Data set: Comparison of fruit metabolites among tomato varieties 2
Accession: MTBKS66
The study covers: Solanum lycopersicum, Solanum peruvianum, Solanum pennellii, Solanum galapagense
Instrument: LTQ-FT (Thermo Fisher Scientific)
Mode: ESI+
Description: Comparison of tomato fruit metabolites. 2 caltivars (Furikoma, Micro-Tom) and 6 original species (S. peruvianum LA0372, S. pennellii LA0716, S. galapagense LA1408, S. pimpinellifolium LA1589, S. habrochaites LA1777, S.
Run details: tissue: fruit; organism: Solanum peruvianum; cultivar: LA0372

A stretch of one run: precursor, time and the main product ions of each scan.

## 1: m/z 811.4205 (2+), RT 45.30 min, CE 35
mz, RA %
666.2012, 9.8
680.2383, 49.2
680.9614, 14.7
722.7608, 8.9
736.8992, 100.0
737.8028, 7.6
788.2726, 17.3
1164.6382, 9.0
1165.5623, 14.4
1222.4998, 6.9

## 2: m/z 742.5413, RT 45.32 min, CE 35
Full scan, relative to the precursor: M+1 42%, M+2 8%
mz, RA %
601.3936, 100.0

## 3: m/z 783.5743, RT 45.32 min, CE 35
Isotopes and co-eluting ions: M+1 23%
mz, RA %
499.7819, 12.6
502.3950, 8.1
503.3978, 100.0
520.3464, 31.2
521.5018, 34.0
528.1977, 18.0
600.5222, 9.1
620.8224, 9.1
669.7510, 9.1
737.3797, 7.2

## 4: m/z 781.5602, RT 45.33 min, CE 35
mz, RA %
485.7415, 43.3
493.1265, 22.8
500.3374, 44.8
501.6951, 41.7
548.7705, 30.0
620.1297, 28.5
641.4203, 20.0
722.5057, 30.3
737.4769, 33.6
763.3262, 100.0

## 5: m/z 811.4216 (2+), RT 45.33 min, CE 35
mz, RA %
666.1956, 13.5
680.2006, 49.6
680.9551, 14.3
722.9806, 18.4
736.7877, 100.0
737.4618, 36.6
788.5624, 23.9
794.0126, 11.4
1164.5032, 10.8
1165.5186, 17.2

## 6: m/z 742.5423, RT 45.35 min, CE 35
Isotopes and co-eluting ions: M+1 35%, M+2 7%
mz, RA %
601.4107, 100.0

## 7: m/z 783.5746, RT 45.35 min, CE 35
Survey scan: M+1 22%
mz, RA %
443.3961, 22.6
502.4227, 72.0
503.3239, 85.8
520.4269, 100.0
521.3698, 61.1
577.1329, 16.4
621.7467, 37.6
670.3571, 17.8
693.4042, 17.7
765.0630, 46.8

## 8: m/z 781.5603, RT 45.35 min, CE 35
mz, RA %
425.3641, 57.2
500.3082, 100.0
501.4097, 29.8
502.4346, 54.9
503.2423, 42.6
518.1965, 32.8
520.4567, 41.6
651.5425, 41.8
759.7408, 36.9
763.4993, 40.4

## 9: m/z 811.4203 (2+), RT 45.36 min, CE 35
mz, RA %
666.1861, 14.7
680.1744, 50.0
680.9942, 14.4
722.7237, 13.0
736.7266, 100.0
737.4569, 25.3
788.2227, 18.4
793.7108, 9.7
1164.4133, 9.2
1165.5117, 17.7

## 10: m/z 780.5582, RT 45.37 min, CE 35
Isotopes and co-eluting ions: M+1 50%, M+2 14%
mz, RA %
396.1944, 19.3
500.4194, 100.0
502.1108, 35.1
518.2247, 13.1
520.3828, 76.1
548.4474, 31.1
597.4787, 12.1
618.2007, 16.8
698.2512, 18.0
731.8218, 11.2

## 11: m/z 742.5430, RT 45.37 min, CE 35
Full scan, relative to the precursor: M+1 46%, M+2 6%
mz, RA %
601.4177, 100.0

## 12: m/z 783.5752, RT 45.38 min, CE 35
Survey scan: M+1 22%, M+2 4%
mz, RA %
461.3121, 12.8
502.2266, 33.9
503.3459, 70.8
520.4318, 49.8
521.3794, 100.0
600.0966, 20.6
642.0979, 7.2
727.6973, 24.4
739.2704, 10.2
761.5361, 7.4
